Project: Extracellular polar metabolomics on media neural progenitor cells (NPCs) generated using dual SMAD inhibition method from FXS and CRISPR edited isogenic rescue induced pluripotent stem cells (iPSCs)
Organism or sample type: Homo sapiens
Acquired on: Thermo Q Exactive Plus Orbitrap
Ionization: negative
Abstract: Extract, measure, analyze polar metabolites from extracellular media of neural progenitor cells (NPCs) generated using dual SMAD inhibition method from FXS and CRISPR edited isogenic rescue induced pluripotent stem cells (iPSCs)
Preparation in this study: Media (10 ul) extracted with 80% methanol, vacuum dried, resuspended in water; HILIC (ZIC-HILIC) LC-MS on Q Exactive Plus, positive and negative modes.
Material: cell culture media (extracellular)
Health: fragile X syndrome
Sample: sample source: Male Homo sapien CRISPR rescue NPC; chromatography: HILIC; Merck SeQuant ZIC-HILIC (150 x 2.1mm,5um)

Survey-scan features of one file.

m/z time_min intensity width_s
87.942 3.27 1.9e5 13
84.935 3.27 1.9e5 13
272.883 3.27 1.2e5 100
288.909 3.27 1.2e5 4
244.084 3.27 1.2e5 4
396.030 3.27 9.1e4 7
228.052 3.27 8.7e4 4
278.858 3.27 8.0e4 9
72.942 3.30 7.0e5 13
128.885 3.30 6.9e5 9
70.945 3.30 5.7e5 13
82.920 3.30 4.6e5 13
260.870 3.30 4.1e5 4
132.933 3.30 3.0e5 7
82.939 3.30 2.5e5 14
167.047 3.30 1.7e5 6
255.088 3.30 1.2e5 4
130.881 3.30 1.1e5 7
277.060 3.30 9.7e4 17
328.154 3.30 8.9e4 4
116.927 3.32 7.8e5 112
126.922 3.32 5.2e5 6
265.148 3.32 3.9e5 97
238.108 3.32 2.4e5 58
89.036 3.32 1.9e5 106
79.956 3.32 1.8e5 62
96.008 3.34 3.7e5 70
123.901 3.34 3.1e5 30
162.893 3.34 2.8e5 13
115.014 3.34 2.5e5 9
261.088 3.34 1.1e5 4
164.890 3.34 1.0e5 9
394.033 3.34 8.6e4 14
327.190 3.34 7.2e4 4
236.056 3.34 5.9e4 3
173.046 3.37 5.2e5 10
134.071 3.37 3.1e5 10
97.039 3.37 3.1e5 10
196.062 3.37 3.0e5 7
151.050 3.37 2.7e5 13
139.050 3.37 2.7e5 52
203.093 3.37 2.7e5 9
147.030 3.37 2.6e5 7
174.066 3.37 2.6e5 7
191.093 3.37 2.4e5 10
188.093 3.37 1.7e5 6
128.920 3.37 1.6e5 7
182.046 3.37 1.2e5 11
178.073 3.37 1.2e5 7
281.108 3.37 9.0e4 4
224.057 3.37 8.6e4 4
268.095 3.37 7.8e4 7
281.116 3.37 7.5e4 4
271.095 3.37 7.0e4 7
232.120 3.37 6.7e4 4
229.109 3.37 6.3e4 4
287.011 3.37 5.9e4 4
124.051 3.39 7.9e5 11
175.062 3.39 7.7e5 9
114.018 3.39 4.8e5 47
135.030 3.39 4.6e5 62
116.024 3.39 3.8e5 9
150.030 3.39 3.4e5 9
94.003 3.39 3.4e5 10
161.082 3.39 3.3e5 9
138.030 3.39 3.2e5 11
133.059 3.39 3.1e5 13
123.019 3.39 3.0e5 9
124.990 3.39 2.8e5 10
200.057 3.39 2.3e5 13
127.050 3.39 2.3e5 13
135.019 3.39 2.2e5 66
148.062 3.39 2.1e5 6
151.061 3.39 2.1e5 7
113.034 3.39 2.1e5 14
142.040 3.39 2.0e5 6
138.019 3.39 1.9e5 116
178.061 3.39 1.9e5 7
137.046 3.39 1.7e5 6
137.023 3.39 1.6e5 126
95.013 3.39 1.6e5 57
218.068 3.39 1.5e5 6
129.038 3.39 1.5e5 65
114.935 3.39 1.4e5 7
151.039 3.39 1.1e5 122
155.045 3.39 1.1e5 13
221.068 3.39 6.2e4 4
110.035 3.41 7.0e5 10
95.024 3.41 6.0e5 13
76.003 3.41 5.7e5 9
138.066 3.41 4.6e5 27
120.019 3.41 3.5e5 7
152.045 3.41 3.4e5 13
100.998 3.41 3.3e5 7
191.057 3.41 3.0e5 9
97.003 3.41 2.6e5 6
169.051 3.41 2.4e5 19
117.055 3.41 2.1e5 21
199.170 3.41 1.9e5 135
84.019 3.41 1.7e5 6
